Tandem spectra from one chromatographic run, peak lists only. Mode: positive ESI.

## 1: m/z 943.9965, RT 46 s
{"mz_array": [162.9191, 205.8312, 353.3887, 451.5077, 474.1203, 648.1716, 718.6741, 743.6450, 842.4918, 916.2423, 921.9999, 925.4148, 941.4605, 943.9897],
 "intensity_array": [2, 2, 4, 11, 12, 2, 9, 18, 14, 9, 9, 7, 5, 100]}

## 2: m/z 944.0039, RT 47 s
{"mz_array": [167.0081, 435.9334, 462.8729, 578.6833, 580.6894, 622.9005, 639.9902, 741.9426, 759.6788, 774.8432, 783.7253, 846.4786, 856.7388, 916.6630, 922.0113, 943.9943],
 "intensity_array": [11, 8, 14, 8, 8, 16, 7, 5, 9, 13, 9, 17, 7, 17, 8, 100]}

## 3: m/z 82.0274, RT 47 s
{"mz_array": [78.8436, 79.0157, 79.5178, 79.6632, 80.3035, 80.4925],
 "intensity_array": [37, 100, 38, 8, 24, 20]}

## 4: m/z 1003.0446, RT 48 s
{"mz_array": [86.9045, 114.0750, 320.9432, 498.7094, 646.8099, 655.7520, 738.6799, 782.9795, 811.5591, 923.4853, 943.9935, 944.1159, 944.7759, 944.9785, 945.0219, 945.9805, 953.5739, 956.6099, 963.7826],
 "intensity_array": [23, 13, 25, 23, 19, 15, 25, 4, 20, 19, 100, 19, 10, 47, 31, 21, 17, 13, 25]}

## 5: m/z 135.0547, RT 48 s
{"mz_array": [114.8025, 117.9561, 135.0537],
 "intensity_array": [5, 22, 100]}

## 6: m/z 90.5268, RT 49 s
{"mz_array": [79.0220, 79.6455, 81.1253, 82.1026, 88.0210, 88.5285, 90.5295],
 "intensity_array": [38, 29, 25, 8, 100, 45, 36]}

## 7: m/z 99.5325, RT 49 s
{"mz_array": [76.7650, 90.5268, 97.0311, 97.5254, 99.5340],
 "intensity_array": [71, 100, 83, 80, 88]}

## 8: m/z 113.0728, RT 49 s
{"mz_array": [86.0588, 90.0166, 113.0707],
 "intensity_array": [100, 22, 42]}

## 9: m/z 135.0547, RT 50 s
{"mz_array": [89.0588, 116.9324, 135.0545],
 "intensity_array": [31, 25, 100]}

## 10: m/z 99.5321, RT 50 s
{"mz_array": [79.0220, 88.0250, 96.0132, 97.0312],
 "intensity_array": [34, 47, 45, 100]}

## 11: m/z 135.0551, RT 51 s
{"mz_array": [89.0720, 97.9907, 116.0010, 124.0190, 125.0086, 135.0542],
 "intensity_array": [16, 32, 14, 23, 10, 100]}

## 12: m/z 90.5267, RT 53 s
{"mz_array": [78.9777, 79.0194, 79.5159, 81.5288, 87.5024, 88.0235, 88.1565, 88.5210, 90.5286],
 "intensity_array": [15, 35, 43, 21, 27, 100, 11, 33, 67]}

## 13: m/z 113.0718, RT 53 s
{"mz_array": [86.0614, 87.0619, 99.0236, 113.0701],
 "intensity_array": [100, 30, 6, 54]}

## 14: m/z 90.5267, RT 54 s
{"mz_array": [75.3135, 79.0158, 88.0237],
 "intensity_array": [3, 30, 100]}

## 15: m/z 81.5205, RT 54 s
{"mz_array": [79.0190],
 "intensity_array": [100]}

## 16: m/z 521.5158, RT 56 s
{"mz_array": [93.0703, 268.9193, 276.9485, 291.9153, 321.9234, 341.8392, 395.4845, 397.3533, 413.7762, 423.0219, 434.1123, 471.1624, 472.0045, 472.5793, 493.0100, 498.4818, 498.9842, 499.2332, 507.4943, 508.0085, 511.0054, 516.5045, 519.0068],
 "intensity_array": [31, 35, 47, 37, 29, 22, 36, 37, 14, 13, 31, 13, 49, 19, 25, 100, 24, 9, 74, 32, 37, 25, 37]}

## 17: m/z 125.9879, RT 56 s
{"mz_array": [84.8845, 84.9654, 97.9992, 102.9644, 115.0242, 116.0309, 117.0399, 125.9844],
 "intensity_array": [85, 91, 76, 74, 94, 94, 100, 81]}

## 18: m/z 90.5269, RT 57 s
{"mz_array": [79.0188, 79.6756, 80.5531, 81.5180, 85.5233, 88.0222, 88.5258, 88.5398, 90.5293],
 "intensity_array": [84, 15, 12, 8, 19, 100, 22, 25, 27]}

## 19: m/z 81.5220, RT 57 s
{"mz_array": [79.0166, 79.0467],
 "intensity_array": [100, 35]}

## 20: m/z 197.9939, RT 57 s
{"mz_array": [107.0850, 129.0903, 137.0752, 162.9265, 163.0611, 174.9741, 175.0540, 180.9464, 188.9729],
 "intensity_array": [59, 37, 33, 46, 40, 100, 39, 31, 13]}

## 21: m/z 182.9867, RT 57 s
{"mz_array": [97.9674, 97.9913, 99.9817, 100.9524, 109.0635, 112.9584, 113.9644, 124.0788, 125.9889, 130.9497, 140.9603, 141.9595, 143.9962, 159.9663, 159.9978, 162.0064, 165.0835, 173.8300, 174.9882, 177.1360, 180.0238, 180.1261],
 "intensity_array": [92, 23, 23, 10, 12, 31, 64, 29, 20, 32, 46, 79, 73, 100, 30, 39, 30, 9, 40, 44, 27, 48]}

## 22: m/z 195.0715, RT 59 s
{"mz_array": [98.9880, 129.9752, 131.9528, 135.0513, 136.0549, 136.0735, 163.0385, 171.9812, 173.0757, 176.9765, 191.1469],
 "intensity_array": [25, 27, 40, 100, 29, 28, 28, 19, 32, 28, 32]}

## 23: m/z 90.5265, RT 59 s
{"mz_array": [79.0183, 79.4769, 80.0132, 81.5162, 85.5330, 87.5061, 88.0219, 88.1995, 88.2256, 90.5239],
 "intensity_array": [37, 11, 34, 73, 39, 31, 79, 5, 10, 100]}

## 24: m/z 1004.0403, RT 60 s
{"mz_array": [84.9083, 259.9300, 500.8566, 542.0173, 554.9130, 559.8002, 620.6936, 669.6403, 698.3371, 736.8648, 751.9536, 820.6940, 839.5901, 874.5367, 901.9711, 915.7719, 921.9921, 922.9956, 927.8958, 929.8352, 943.9932, 944.1149, 944.9625, 945.0125, 945.9813, 946.9652, 947.3386, 955.9393],
 "intensity_array": [27, 16, 18, 24, 18, 15, 12, 12, 21, 22, 15, 13, 21, 16, 12, 18, 18, 15, 12, 17, 100, 12, 14, 34, 14, 14, 13, 15]}

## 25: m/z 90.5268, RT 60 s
{"mz_array": [79.0178, 79.1122, 88.0216],
 "intensity_array": [53, 4, 100]}

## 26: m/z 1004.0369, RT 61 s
{"mz_array": [82.9517, 228.1211, 497.2184, 635.6259, 650.7152, 686.9959, 708.1409, 736.6545, 770.1011, 810.9984, 846.1779, 848.5513, 870.9064, 883.9598, 912.0569, 921.9993, 924.0172, 936.5726, 942.8760, 944.0001, 944.0937, 944.9898, 946.0004, 946.1946, 948.7778, 993.1113, 995.0487, 1001.5078],
 "intensity_array": [6, 13, 10, 13, 15, 6, 13, 11, 11, 7, 18, 11, 17, 9, 12, 12, 10, 12, 11, 100, 10, 40, 15, 15, 9, 8, 16, 9]}

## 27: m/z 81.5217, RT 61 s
{"mz_array": [79.0185],
 "intensity_array": [100]}

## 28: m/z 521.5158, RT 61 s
{"mz_array": [246.9200, 249.9447, 261.0856, 263.1752, 274.9204, 321.9201, 340.9246, 375.2338, 377.0426, 377.9120, 423.7669, 426.9331, 433.4789, 442.8908, 444.1430, 451.9554, 463.1725, 465.8255, 493.1164, 498.4895, 498.9970, 501.0170, 502.8749, 507.3890, 507.4979, 518.4727],
 "intensity_array": [38, 36, 17, 22, 22, 34, 33, 44, 7, 27, 5, 47, 31, 43, 29, 25, 21, 23, 25, 45, 48, 21, 20, 53, 100, 25]}

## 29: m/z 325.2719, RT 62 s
{"mz_array": [95.0860, 99.1127, 107.9780, 111.1104, 119.0819, 184.9055, 229.2398, 249.2645, 250.9454, 256.0207, 256.7435, 265.1176, 265.2672, 267.2199, 267.2651, 280.9676, 281.9217, 284.0258, 285.0758, 285.2789, 286.2959, 291.2364, 313.2026],
 "intensity_array": [37, 28, 25, 35, 24, 42, 33, 31, 35, 20, 23, 14, 35, 31, 31, 33, 24, 28, 31, 100, 24, 35, 30]}

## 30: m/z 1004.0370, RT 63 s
{"mz_array": [83.0187, 84.9101, 88.0763, 319.9391, 395.8959, 397.9005, 491.9200, 516.8163, 519.0023, 530.6923, 559.9647, 633.8418, 699.2568, 793.8674, 828.1507, 849.7907, 876.5899, 880.2028, 934.5646, 943.9855, 944.9832, 945.0418, 945.5823, 947.0002],
 "intensity_array": [18, 13, 15, 9, 18, 12, 11, 12, 16, 11, 17, 9, 11, 18, 13, 9, 7, 10, 16, 100, 42, 13, 4, 10]}

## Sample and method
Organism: Homo sapiens
Mass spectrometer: maXis
Method: C18 reverse phase, ESI positive, maXis
Extract: ethanol-water (1:1)
Material: swab of mobile phone surface
Title: Trace detection of skin molecules on objects Volunteers 12-39 MS/MS Data
Accession: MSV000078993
